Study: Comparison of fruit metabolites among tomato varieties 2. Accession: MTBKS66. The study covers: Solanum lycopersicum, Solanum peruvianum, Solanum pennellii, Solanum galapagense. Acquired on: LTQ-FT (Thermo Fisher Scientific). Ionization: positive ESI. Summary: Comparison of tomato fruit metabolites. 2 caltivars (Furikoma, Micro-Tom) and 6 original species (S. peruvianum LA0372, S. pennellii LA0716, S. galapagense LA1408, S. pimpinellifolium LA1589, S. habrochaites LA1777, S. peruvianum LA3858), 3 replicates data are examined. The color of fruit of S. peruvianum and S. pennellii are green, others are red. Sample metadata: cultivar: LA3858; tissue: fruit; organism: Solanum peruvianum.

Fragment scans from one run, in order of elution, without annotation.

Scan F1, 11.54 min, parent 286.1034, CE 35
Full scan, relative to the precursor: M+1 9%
Peak: 268.191 / 100
Peak: 277.055 / 95
Peak: 242.034 / 81
Peak: 124.107 / 80
Peak: 173.823 / 79
Peak: 147.133 / 58
Peak: 240.086 / 56
Peak: 277.735 / 49
Peak: 154.161 / 44
Peak: 212.078 / 41
Peak: 229.777 / 37
Peak: 214.205 / 35
Peak: 175.061 / 30
Peak: 224.931 / 29
Peak: 169.147 / 28
Peak: 244.119 / 28
Peak: 226.054 / 25
Peak: 189.224 / 21
Peak: 111.075 / 18
Peak: 271.163 / 18
Peak: 172.084 / 16
Peak: 155.184 / 15

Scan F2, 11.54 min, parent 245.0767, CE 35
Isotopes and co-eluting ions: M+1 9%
Peak: 113.032 / 100
Peak: 227.032 / 3

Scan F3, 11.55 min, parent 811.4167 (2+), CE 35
Peak: 736.961 / 100
Peak: 680.207 / 41
Peak: 680.914 / 16
Peak: 1165.499 / 15
Peak: 788.309 / 14
Peak: 723.039 / 12
Peak: 793.660 / 9
Peak: 666.166 / 9
Peak: 1164.432 / 8
Peak: 1222.491 / 7
Peak: 1166.493 / 7
Peak: 1066.425 / 6
Peak: 788.980 / 5
Peak: 737.959 / 5
Peak: 728.078 / 4
Peak: 666.954 / 4
Peak: 995.393 / 3
Peak: 1223.476 / 3
Peak: 802.060 / 3
Peak: 1221.535 / 3
Peak: 1065.407 / 3
Peak: 308.255 / 3

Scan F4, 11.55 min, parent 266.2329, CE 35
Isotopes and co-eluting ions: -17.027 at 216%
Peak: 237.958 / 100
Peak: 201.996 / 54
Peak: 258.261 / 16
Peak: 249.227 / 16
Peak: 165.925 / 14
Peak: 167.055 / 10
Peak: 222.154 / 10
Peak: 173.988 / 8
Peak: 248.104 / 8
Peak: 195.128 / 7
Peak: 174.994 / 7
Peak: 251.062 / 5
Peak: 138.002 / 5
Peak: 150.173 / 5
Peak: 238.991 / 5
Peak: 230.077 / 4
Peak: 243.136 / 2
Peak: 202.945 / 2
Peak: 222.963 / 2
Peak: 205.912 / 2

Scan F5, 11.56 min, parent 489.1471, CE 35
Peak: 480.364 / 100
Peak: 222.955 / 80
Peak: 472.136 / 78
Peak: 471.107 / 76
Peak: 245.095 / 69
Peak: 374.386 / 63
Peak: 368.965 / 55
Peak: 353.134 / 55
Peak: 399.271 / 49
Peak: 297.153 / 43
Peak: 246.241 / 36
Peak: 459.719 / 34
Peak: 433.886 / 33
Peak: 427.207 / 30
Peak: 474.959 / 27
Peak: 436.303 / 22
Peak: 406.909 / 19
Peak: 445.167 / 12
Peak: 435.121 / 12
Peak: 308.204 / 12
Peak: 454.297 / 11
Peak: 185.013 / 9

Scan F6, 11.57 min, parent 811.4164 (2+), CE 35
Peak: 736.957 / 100
Peak: 680.365 / 43
Peak: 1165.481 / 14
Peak: 788.333 / 11
Peak: 666.243 / 9
Peak: 793.608 / 8
Peak: 722.837 / 8
Peak: 788.945 / 7
Peak: 1222.556 / 7
Peak: 1066.477 / 6
Peak: 1164.511 / 6
Peak: 723.506 / 4
Peak: 1166.544 / 4
Peak: 1065.453 / 4
Peak: 738.003 / 4
Peak: 681.450 / 3
Peak: 727.870 / 3
Peak: 1223.560 / 3
Peak: 728.561 / 2
Peak: 1221.582 / 2

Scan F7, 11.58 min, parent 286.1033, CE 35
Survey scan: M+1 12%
Peak: 268.095 / 100
Peak: 276.990 / 78
Peak: 124.143 / 74
Peak: 240.022 / 54
Peak: 147.085 / 46
Peak: 244.167 / 28
Peak: 242.035 / 27
Peak: 224.152 / 26
Peak: 173.847 / 25
Peak: 154.167 / 24
Peak: 225.020 / 19
Peak: 148.161 / 15
Peak: 244.889 / 13
Peak: 269.073 / 13
Peak: 250.012 / 11
Peak: 111.095 / 11
Peak: 204.138 / 11
Peak: 234.200 / 10
Peak: 249.139 / 10
Peak: 256.244 / 10
Peak: 170.059 / 10
Peak: 222.179 / 9

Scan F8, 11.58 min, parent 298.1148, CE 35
Peak: 166.066 / 100

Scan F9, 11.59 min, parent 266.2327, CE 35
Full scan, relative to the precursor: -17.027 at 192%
Peak: 237.955 / 100
Peak: 202.055 / 44
Peak: 249.071 / 18
Peak: 248.076 / 13
Peak: 166.166 / 11
Peak: 167.085 / 10
Peak: 239.013 / 9
Peak: 251.113 / 9
Peak: 138.098 / 8
Peak: 220.174 / 4
Peak: 221.253 / 4
Peak: 144.145 / 4
Peak: 174.202 / 3
Peak: 228.061 / 3
Peak: 225.098 / 3
Peak: 202.973 / 3
Peak: 243.795 / 3
Peak: 119.126 / 3
Peak: 258.206 / 3
Peak: 259.869 / 3
Peak: 234.942 / 2

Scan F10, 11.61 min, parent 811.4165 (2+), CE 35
Peak: 736.777 / 100
Peak: 680.222 / 53
Peak: 737.495 / 38
Peak: 788.504 / 21
Peak: 1165.561 / 20
Peak: 681.004 / 17
Peak: 666.601 / 14
Peak: 722.835 / 14
Peak: 1164.629 / 11
Peak: 1222.522 / 9
Peak: 794.009 / 9
Peak: 1066.502 / 8
Peak: 1166.537 / 5
Peak: 665.938 / 4
Peak: 1065.403 / 4
Peak: 1223.667 / 4
Peak: 723.547 / 4
Peak: 995.573 / 4
Peak: 728.497 / 3
Peak: 1221.563 / 3
Peak: 793.313 / 3
Peak: 727.881 / 3

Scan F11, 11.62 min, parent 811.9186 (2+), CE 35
Peak: 737.332 / 100
Peak: 680.799 / 47
Peak: 736.660 / 37
Peak: 788.982 / 36
Peak: 737.956 / 30
Peak: 723.191 / 19
Peak: 680.106 / 19
Peak: 666.996 / 16
Peak: 681.466 / 16
Peak: 1166.508 / 15
Peak: 794.197 / 14
Peak: 1165.514 / 11
Peak: 666.207 / 8
Peak: 802.559 / 8
Peak: 1223.623 / 7
Peak: 1066.467 / 7
Peak: 1222.637 / 7
Peak: 1164.559 / 5
Peak: 1067.476 / 5
Peak: 728.807 / 4
Peak: 724.012 / 4
Peak: 728.157 / 4

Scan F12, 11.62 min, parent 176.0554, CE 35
Peak: 157.956 / 100
Peak: 130.115 / 15

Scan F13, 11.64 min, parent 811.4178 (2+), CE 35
Peak: 736.967 / 100
Peak: 680.354 / 47
Peak: 788.379 / 19
Peak: 1165.449 / 17
Peak: 722.805 / 10
Peak: 793.647 / 9
Peak: 666.210 / 9
Peak: 1222.625 / 7
Peak: 737.926 / 6
Peak: 1066.452 / 6
Peak: 1164.497 / 5
Peak: 1166.470 / 5
Peak: 728.062 / 5
Peak: 723.779 / 5
Peak: 802.147 / 4
Peak: 1065.477 / 4
Peak: 667.020 / 3
Peak: 789.245 / 3
Peak: 681.387 / 3
Peak: 995.438 / 3
Peak: 1221.688 / 3
Peak: 728.795 / 2

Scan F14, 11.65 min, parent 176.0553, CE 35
Peak: 158.070 / 100
Peak: 130.072 / 15

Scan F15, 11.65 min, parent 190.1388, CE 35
Peak: 177.067 / 100
Peak: 181.662 / 44

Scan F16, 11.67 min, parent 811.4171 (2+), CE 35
Peak: 736.762 / 100
Peak: 680.207 / 52
Peak: 737.476 / 34
Peak: 788.521 / 21
Peak: 1165.570 / 19
Peak: 666.195 / 17
Peak: 680.954 / 14
Peak: 793.662 / 14
Peak: 722.844 / 13
Peak: 1164.529 / 9
Peak: 1066.417 / 8
Peak: 1222.509 / 8
Peak: 666.907 / 5
Peak: 728.189 / 5
Peak: 995.372 / 4
Peak: 1166.554 / 4
Peak: 802.131 / 4
Peak: 1221.547 / 3
Peak: 723.641 / 3
Peak: 1065.443 / 3
Peak: 1223.473 / 3
Peak: 1067.453 / 3

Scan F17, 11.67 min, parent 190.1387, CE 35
Peak: 177.116 / 100
Peak: 181.700 / 50

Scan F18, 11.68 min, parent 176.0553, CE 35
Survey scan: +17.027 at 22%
Peak: 158.033 / 100
Peak: 130.052 / 16

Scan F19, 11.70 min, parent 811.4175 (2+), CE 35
Peak: 736.788 / 100
Peak: 680.210 / 42
Peak: 737.482 / 35
Peak: 680.938 / 19
Peak: 1165.525 / 18
Peak: 788.342 / 17
Peak: 722.795 / 15
Peak: 666.196 / 13
Peak: 793.655 / 13
Peak: 1066.512 / 9
Peak: 1222.523 / 8
Peak: 1164.491 / 8
Peak: 788.982 / 8
Peak: 1166.476 / 6
Peak: 728.193 / 6
Peak: 666.905 / 5
Peak: 995.414 / 4
Peak: 723.497 / 4
Peak: 802.141 / 4
Peak: 1065.559 / 3
Peak: 994.454 / 3
Peak: 1223.578 / 3

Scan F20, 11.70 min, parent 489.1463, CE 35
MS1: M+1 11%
Peak: 245.082 / 100
Peak: 471.252 / 36
Peak: 426.894 / 12
Peak: 409.261 / 7
Peak: 338.843 / 6
Peak: 400.222 / 6
Peak: 479.851 / 5
Peak: 445.171 / 5
Peak: 417.245 / 5
Peak: 480.903 / 5
Peak: 443.415 / 4
Peak: 327.145 / 4
Peak: 361.025 / 4
Peak: 217.190 / 3
Peak: 309.358 / 3
Peak: 429.210 / 3
Peak: 411.426 / 3
Peak: 342.257 / 3
Peak: 458.226 / 3
Peak: 335.357 / 2
Peak: 343.412 / 2
Peak: 394.242 / 2

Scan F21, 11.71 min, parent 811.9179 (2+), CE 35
Peak: 737.466 / 100
Peak: 680.828 / 59
Peak: 736.661 / 32
Peak: 788.924 / 23
Peak: 1166.474 / 17
Peak: 723.310 / 17
Peak: 666.979 / 13
Peak: 794.032 / 12
Peak: 680.017 / 10
Peak: 1165.501 / 9
Peak: 1223.532 / 8
Peak: 1222.618 / 7
Peak: 1164.626 / 7
Peak: 1067.465 / 6
Peak: 666.151 / 6
Peak: 1066.484 / 5
Peak: 802.592 / 5
Peak: 738.462 / 4
Peak: 728.187 / 4
Peak: 995.454 / 3
Peak: 1065.490 / 3
Peak: 308.340 / 3

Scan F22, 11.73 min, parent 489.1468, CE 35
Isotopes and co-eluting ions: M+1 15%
Peak: 244.926 / 100
Peak: 471.057 / 12
Peak: 307.199 / 9
Peak: 437.024 / 8
Peak: 403.035 / 8
Peak: 443.090 / 7
Peak: 313.208 / 6
Peak: 480.231 / 6
Peak: 351.164 / 5
Peak: 472.925 / 5
Peak: 243.739 / 5
Peak: 327.076 / 5
Peak: 314.867 / 4
Peak: 400.415 / 3
Peak: 377.168 / 3
Peak: 342.894 / 3
Peak: 365.055 / 3
Peak: 329.244 / 3
Peak: 453.225 / 2
Peak: 356.404 / 2
Peak: 338.854 / 2
Peak: 410.707 / 2

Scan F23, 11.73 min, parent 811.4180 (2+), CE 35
Peak: 736.765 / 100
Peak: 680.215 / 52
Peak: 737.492 / 33
Peak: 788.499 / 25
Peak: 681.020 / 20
Peak: 1165.556 / 19
Peak: 666.231 / 14
Peak: 722.749 / 13
Peak: 1222.508 / 12
Peak: 1164.669 / 9
Peak: 793.258 / 6
Peak: 793.859 / 6
Peak: 1066.416 / 6
Peak: 723.396 / 5
Peak: 1166.562 / 5
Peak: 995.597 / 4
Peak: 728.156 / 4
Peak: 1065.444 / 4
Peak: 666.987 / 4
Peak: 994.373 / 3
Peak: 1223.502 / 3
Peak: 802.161 / 3

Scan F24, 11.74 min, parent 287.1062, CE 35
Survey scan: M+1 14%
Peak: 245.852 / 100
Peak: 225.051 / 83
Peak: 269.260 / 39
Peak: 223.016 / 36
Peak: 125.151 / 30
Peak: 241.168 / 29
Peak: 175.003 / 28
Peak: 242.817 / 25
Peak: 157.048 / 22
Peak: 215.013 / 18
Peak: 187.162 / 17
Peak: 189.135 / 14
Peak: 278.145 / 13
Peak: 111.004 / 11
Peak: 227.228 / 11
Peak: 198.100 / 10
Peak: 217.035 / 9
Peak: 259.021 / 8
Peak: 199.129 / 7
Peak: 217.915 / 7
Peak: 244.139 / 7
Peak: 173.848 / 7

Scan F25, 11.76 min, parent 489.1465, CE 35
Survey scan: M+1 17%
Peak: 244.960 / 100
Peak: 471.132 / 24
Peak: 444.791 / 16
Peak: 472.022 / 11
Peak: 327.065 / 7
Peak: 357.201 / 7
Peak: 232.296 / 5
Peak: 398.808 / 5
Peak: 464.924 / 5
Peak: 150.075 / 4
Peak: 367.130 / 4
Peak: 389.128 / 4
Peak: 460.031 / 3
Peak: 404.922 / 3
Peak: 339.168 / 3
Peak: 402.194 / 3
Peak: 315.134 / 3
Peak: 314.142 / 3
Peak: 453.355 / 2
Peak: 165.162 / 2
Peak: 472.667 / 2
Peak: 227.049 / 2

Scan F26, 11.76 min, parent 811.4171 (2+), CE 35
Peak: 736.812 / 100
Peak: 680.243 / 53
Peak: 737.464 / 36
Peak: 788.590 / 24
Peak: 1165.537 / 22
Peak: 680.997 / 17
Peak: 793.809 / 12
Peak: 722.913 / 11
Peak: 666.227 / 11
Peak: 1164.472 / 9
Peak: 1222.522 / 9
Peak: 1066.486 / 7
Peak: 728.219 / 6
Peak: 1166.631 / 6
Peak: 667.027 / 4
Peak: 995.548 / 4
Peak: 1223.608 / 4
Peak: 802.109 / 4
Peak: 1221.574 / 3
Peak: 1065.508 / 3
Peak: 308.245 / 3
Peak: 723.557 / 3

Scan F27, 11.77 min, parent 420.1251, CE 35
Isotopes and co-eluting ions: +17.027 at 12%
Peak: 411.128 / 100
Peak: 402.155 / 75
Peak: 245.018 / 65
Peak: 408.159 / 58
Peak: 176.210 / 55
Peak: 409.242 / 48
Peak: 360.064 / 42
Peak: 351.956 / 34
Peak: 396.066 / 33
Peak: 279.210 / 30
Peak: 397.373 / 22
Peak: 376.365 / 22
Peak: 378.339 / 21
Peak: 358.044 / 20
Peak: 237.002 / 18
Peak: 382.774 / 17
Peak: 375.406 / 16
Peak: 403.039 / 14
Peak: 283.823 / 14
Peak: 374.009 / 14
Peak: 329.934 / 13
Peak: 308.193 / 12

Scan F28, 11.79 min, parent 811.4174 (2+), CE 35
Peak: 737.047 / 100
Peak: 680.387 / 70
Peak: 736.430 / 25
Peak: 788.572 / 24
Peak: 1165.536 / 18
Peak: 722.966 / 16
Peak: 666.197 / 13
Peak: 793.611 / 12
Peak: 1164.695 / 10
Peak: 728.196 / 9
Peak: 1222.543 / 8
Peak: 1066.528 / 7
Peak: 737.966 / 6
Peak: 1166.601 / 6
Peak: 802.080 / 5
Peak: 666.954 / 5
Peak: 995.462 / 5
Peak: 1065.435 / 4
Peak: 1221.661 / 4
Peak: 994.538 / 3
Peak: 1223.552 / 3
Peak: 308.292 / 3

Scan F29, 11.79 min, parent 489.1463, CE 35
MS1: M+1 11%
Peak: 471.335 / 100
Peak: 326.374 / 98
Peak: 245.047 / 89
Peak: 470.704 / 82
Peak: 472.461 / 72
Peak: 361.315 / 69
Peak: 445.125 / 68
Peak: 325.087 / 63
Peak: 314.181 / 53
Peak: 443.353 / 39
Peak: 327.360 / 35
Peak: 480.897 / 30
Peak: 407.966 / 29
Peak: 372.939 / 25
Peak: 322.160 / 25
Peak: 218.932 / 25
Peak: 263.297 / 23
Peak: 257.851 / 21
Peak: 283.257 / 20
Peak: 459.830 / 19
Peak: 150.173 / 17
Peak: 298.114 / 17

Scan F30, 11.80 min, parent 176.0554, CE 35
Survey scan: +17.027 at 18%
Peak: 157.990 / 100
Peak: 130.109 / 14

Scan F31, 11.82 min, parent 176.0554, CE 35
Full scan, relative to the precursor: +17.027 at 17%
Peak: 157.965 / 100
Peak: 130.124 / 15

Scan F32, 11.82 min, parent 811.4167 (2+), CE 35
Peak: 736.747 / 100
Peak: 680.219 / 56
Peak: 737.426 / 39
Peak: 788.552 / 28
Peak: 1165.494 / 19
Peak: 666.525 / 17
Peak: 680.944 / 17
Peak: 793.670 / 12
Peak: 722.806 / 12
Peak: 1222.617 / 11
Peak: 1164.509 / 10
Peak: 1066.487 / 7
Peak: 1166.560 / 6
Peak: 723.529 / 6
Peak: 728.112 / 5
Peak: 1065.434 / 4
Peak: 802.117 / 4
Peak: 1221.575 / 4
Peak: 995.444 / 3
Peak: 994.524 / 3
Peak: 794.422 / 3
Peak: 665.797 / 3

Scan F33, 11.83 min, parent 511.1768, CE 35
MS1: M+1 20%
Peak: 244.933 / 100
Peak: 348.856 / 15
Peak: 465.227 / 14
Peak: 493.067 / 11
Peak: 462.732 / 11
Peak: 446.279 / 8
Peak: 423.205 / 7
Peak: 331.019 / 7
Peak: 451.047 / 6
Peak: 344.694 / 5
Peak: 336.260 / 4
Peak: 298.739 / 4
Peak: 390.957 / 3
Peak: 340.151 / 3
Peak: 313.172 / 3
Peak: 289.227 / 2
Peak: 274.878 / 2

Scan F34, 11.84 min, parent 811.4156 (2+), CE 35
Peak: 736.947 / 100
Peak: 680.472 / 30
Peak: 788.555 / 19
Peak: 1165.538 / 15
Peak: 722.988 / 13
Peak: 793.636 / 8
Peak: 666.511 / 7
Peak: 1164.455 / 6
Peak: 679.801 / 6
Peak: 1066.483 / 5
Peak: 1222.574 / 5
Peak: 727.920 / 4
Peak: 737.918 / 3
Peak: 802.019 / 3
Peak: 1166.625 / 3
Peak: 728.646 / 3
Peak: 995.432 / 3
Peak: 1223.559 / 3
Peak: 1065.492 / 3
Peak: 681.424 / 3
Peak: 665.805 / 2

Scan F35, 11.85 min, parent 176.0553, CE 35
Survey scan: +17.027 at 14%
Peak: 157.983 / 100
Peak: 130.046 / 14

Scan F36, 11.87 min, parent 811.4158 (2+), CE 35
Peak: 736.937 / 100
Peak: 680.249 / 41
Peak: 788.521 / 17
Peak: 723.010 / 16
Peak: 1165.528 / 15
Peak: 680.993 / 13
Peak: 666.211 / 9
Peak: 793.679 / 8
Peak: 1164.606 / 7
Peak: 1222.503 / 7
Peak: 1066.454 / 7
Peak: 728.059 / 6
Peak: 737.907 / 5
Peak: 1166.558 / 4
Peak: 802.088 / 4
Peak: 1065.411 / 4
Peak: 666.981 / 3
Peak: 1221.390 / 3
Peak: 1223.454 / 3
Peak: 1067.518 / 3
Peak: 995.488 / 2
Peak: 728.777 / 2

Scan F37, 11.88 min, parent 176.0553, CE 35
Peak: 158.025 / 100
Peak: 130.098 / 16

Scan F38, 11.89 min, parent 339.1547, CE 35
Peak: 160.112 / 100
Peak: 177.052 / 62
Peak: 322.223 / 55
Peak: 321.247 / 5
Peak: 202.214 / 2
Peak: 292.109 / 2

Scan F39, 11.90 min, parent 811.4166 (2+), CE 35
Peak: 736.821 / 100
Peak: 680.502 / 48
Peak: 737.549 / 24
Peak: 788.586 / 21
Peak: 1165.476 / 19
Peak: 722.951 / 16
Peak: 666.290 / 13
Peak: 679.806 / 11
Peak: 1164.427 / 10
Peak: 793.653 / 9
Peak: 1222.570 / 7
Peak: 1066.454 / 7
Peak: 1065.400 / 5
Peak: 1221.595 / 4
Peak: 1166.455 / 4
Peak: 308.208 / 4
Peak: 801.806 / 4
Peak: 681.516 / 4
Peak: 728.513 / 3
Peak: 671.380 / 3
Peak: 727.812 / 3
Peak: 994.418 / 3

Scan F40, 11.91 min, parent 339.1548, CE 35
Peak: 160.174 / 100
Peak: 177.069 / 66
Peak: 322.122 / 61
Peak: 202.211 / 3
Peak: 219.068 / 3
Peak: 292.141 / 2

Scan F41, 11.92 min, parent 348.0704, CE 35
Peak: 136.120 / 100
Peak: 330.089 / 16
Peak: 119.009 / 4
Peak: 268.240 / 2

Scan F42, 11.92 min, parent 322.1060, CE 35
Peak: 193.054 / 100
Peak: 176.051 / 73
Peak: 304.043 / 12
Peak: 247.015 / 9
Peak: 160.190 / 4
Peak: 130.100 / 3
Peak: 285.933 / 2

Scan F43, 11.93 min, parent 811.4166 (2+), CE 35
Peak: 736.782 / 100
Peak: 680.230 / 45
Peak: 737.483 / 37
Peak: 1165.499 / 19
Peak: 788.350 / 18
Peak: 666.203 / 17
Peak: 681.032 / 17
Peak: 793.729 / 11
Peak: 722.757 / 11
Peak: 789.075 / 10
Peak: 1164.525 / 9
Peak: 1222.530 / 8
Peak: 1066.495 / 7
Peak: 728.188 / 6
Peak: 1166.504 / 5
Peak: 666.994 / 4
Peak: 1065.363 / 4
Peak: 723.529 / 4
Peak: 802.032 / 4
Peak: 995.518 / 4
Peak: 1223.458 / 3
Peak: 1221.571 / 3

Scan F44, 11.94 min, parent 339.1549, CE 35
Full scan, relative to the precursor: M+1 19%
Peak: 160.134 / 100
Peak: 177.158 / 64
Peak: 322.126 / 51
Peak: 321.234 / 4
Peak: 202.193 / 2
Peak: 304.167 / 2

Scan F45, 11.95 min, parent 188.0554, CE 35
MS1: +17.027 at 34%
Peak: 170.063 / 100

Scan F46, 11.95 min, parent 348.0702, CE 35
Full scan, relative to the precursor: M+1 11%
Peak: 136.082 / 100
Peak: 330.039 / 18
Peak: 119.028 / 6
Peak: 268.159 / 3

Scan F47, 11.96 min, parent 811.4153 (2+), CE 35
Peak: 736.926 / 100
Peak: 680.587 / 39
Peak: 788.553 / 22
Peak: 1165.477 / 15
Peak: 679.966 / 14
Peak: 722.986 / 14
Peak: 793.647 / 10
Peak: 666.190 / 8
Peak: 1066.500 / 7
Peak: 1166.541 / 6
Peak: 1164.495 / 5
Peak: 1222.546 / 5
Peak: 737.904 / 5
Peak: 802.011 / 5
Peak: 666.807 / 4
Peak: 1223.490 / 4
Peak: 995.494 / 4
Peak: 1221.509 / 3
Peak: 1065.403 / 3
Peak: 727.807 / 3
Peak: 780.168 / 2
Peak: 994.497 / 2

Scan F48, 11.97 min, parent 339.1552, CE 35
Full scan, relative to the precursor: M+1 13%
Peak: 160.103 / 100
Peak: 177.058 / 69
Peak: 322.176 / 56
Peak: 321.312 / 5
Peak: 202.104 / 3
Peak: 219.163 / 2

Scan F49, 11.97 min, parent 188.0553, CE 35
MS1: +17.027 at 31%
Peak: 170.033 / 100

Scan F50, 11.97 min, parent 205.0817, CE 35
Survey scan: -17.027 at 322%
Peak: 177.163 / 100
Peak: 163.997 / 46
Peak: 187.168 / 41
Peak: 188.060 / 20
Peak: 163.074 / 15
Peak: 159.121 / 14
Peak: 181.866 / 14
Peak: 149.193 / 11
Peak: 145.107 / 6
Peak: 161.021 / 6
Peak: 134.959 / 5
Peak: 120.014 / 5
Peak: 178.168 / 4
Peak: 125.958 / 3
Peak: 95.026 / 3
Peak: 87.061 / 3
Peak: 162.036 / 2
Peak: 150.983 / 2

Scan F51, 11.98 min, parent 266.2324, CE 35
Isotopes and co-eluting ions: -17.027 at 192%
Peak: 238.034 / 100
Peak: 248.969 / 49
Peak: 202.094 / 47
Peak: 257.105 / 28
Peak: 248.098 / 24
Peak: 220.045 / 19
Peak: 166.187 / 16
Peak: 167.216 / 10
Peak: 250.963 / 9
Peak: 195.126 / 7
Peak: 119.162 / 7
Peak: 145.068 / 7
Peak: 138.097 / 7
Peak: 239.047 / 6
Peak: 221.986 / 6
Peak: 174.011 / 6
Peak: 230.217 / 5
Peak: 220.986 / 5
Peak: 258.026 / 5
Peak: 203.124 / 4
Peak: 195.943 / 3
Peak: 222.881 / 3

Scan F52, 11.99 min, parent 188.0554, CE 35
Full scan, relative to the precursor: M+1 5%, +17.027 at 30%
Peak: 170.028 / 100

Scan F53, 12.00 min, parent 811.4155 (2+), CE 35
Peak: 736.989 / 100
Peak: 680.471 / 38
Peak: 788.503 / 18
Peak: 1165.527 / 17
Peak: 736.355 / 14
Peak: 723.063 / 13
Peak: 666.226 / 12
Peak: 793.684 / 10
Peak: 1164.543 / 9
Peak: 1066.453 / 8
Peak: 679.871 / 8
Peak: 1222.592 / 6
Peak: 1166.600 / 5
Peak: 738.001 / 4
Peak: 1221.610 / 4
Peak: 666.942 / 4
Peak: 1065.470 / 4
Peak: 1223.643 / 3
Peak: 681.468 / 3
Peak: 794.467 / 3
Peak: 728.428 / 3
Peak: 995.527 / 2

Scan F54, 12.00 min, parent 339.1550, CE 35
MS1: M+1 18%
Peak: 160.126 / 100
Peak: 177.142 / 74
Peak: 322.190 / 56
Peak: 321.303 / 4
Peak: 202.164 / 3

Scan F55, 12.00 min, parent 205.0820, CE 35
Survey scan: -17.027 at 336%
Peak: 177.065 / 100
Peak: 109.048 / 47
Peak: 164.036 / 43
Peak: 159.099 / 40
Peak: 187.051 / 32
Peak: 188.031 / 19
Peak: 169.046 / 18
Peak: 163.062 / 17
Peak: 157.044 / 14
Peak: 115.049 / 11
Peak: 135.084 / 8
Peak: 147.167 / 7
Peak: 175.034 / 6
Peak: 181.944 / 6
Peak: 161.210 / 5
Peak: 169.861 / 4
Peak: 145.049 / 4
Peak: 114.048 / 4
Peak: 84.957 / 3
Peak: 97.108 / 3
Peak: 149.172 / 2
Peak: 141.072 / 2

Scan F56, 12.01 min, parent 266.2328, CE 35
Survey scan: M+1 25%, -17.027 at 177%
Peak: 237.996 / 100
Peak: 202.009 / 58
Peak: 249.105 / 27
Peak: 248.086 / 24
Peak: 257.278 / 24
Peak: 166.093 / 14
Peak: 173.996 / 11
Peak: 195.084 / 8
Peak: 220.151 / 8
Peak: 251.029 / 6
Peak: 235.848 / 6
Peak: 238.957 / 5
Peak: 145.174 / 5
Peak: 167.076 / 5
Peak: 222.189 / 5
Peak: 192.006 / 5
Peak: 223.055 / 4
Peak: 203.020 / 4
Peak: 242.809 / 3
Peak: 96.973 / 2

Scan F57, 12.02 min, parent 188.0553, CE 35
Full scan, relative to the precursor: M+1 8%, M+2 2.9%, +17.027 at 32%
Peak: 170.037 / 100

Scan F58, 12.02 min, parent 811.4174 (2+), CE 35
Peak: 736.752 / 100
Peak: 680.234 / 55
Peak: 737.439 / 36
Peak: 1165.461 / 23
Peak: 722.968 / 22
Peak: 788.534 / 21
Peak: 681.024 / 16
Peak: 666.520 / 10
Peak: 1222.542 / 9
Peak: 1164.490 / 9
Peak: 794.098 / 8
Peak: 1066.480 / 8
Peak: 1166.530 / 7
Peak: 665.834 / 6
Peak: 793.240 / 5
Peak: 995.482 / 5
Peak: 728.039 / 5
Peak: 1065.501 / 4
Peak: 802.146 / 4
Peak: 1221.519 / 4
Peak: 789.466 / 3
Peak: 1223.511 / 3

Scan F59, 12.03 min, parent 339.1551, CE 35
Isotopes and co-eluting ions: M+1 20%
Peak: 160.131 / 100
Peak: 177.176 / 71
Peak: 322.120 / 62
Peak: 202.246 / 2
Peak: 292.204 / 2

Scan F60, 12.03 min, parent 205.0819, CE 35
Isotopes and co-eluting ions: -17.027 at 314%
Peak: 177.022 / 100
Peak: 187.111 / 48
Peak: 163.144 / 34
Peak: 109.098 / 25
Peak: 159.036 / 23
Peak: 164.028 / 23
Peak: 188.111 / 19
Peak: 168.797 / 8
Peak: 149.098 / 8
Peak: 151.136 / 7
Peak: 175.153 / 7
Peak: 121.065 / 6
Peak: 190.058 / 6
Peak: 95.110 / 5
Peak: 87.089 / 5
Peak: 129.127 / 4
Peak: 177.920 / 4
Peak: 139.129 / 4
Peak: 119.152 / 3
Peak: 148.189 / 3
Peak: 179.011 / 3
Peak: 161.065 / 3
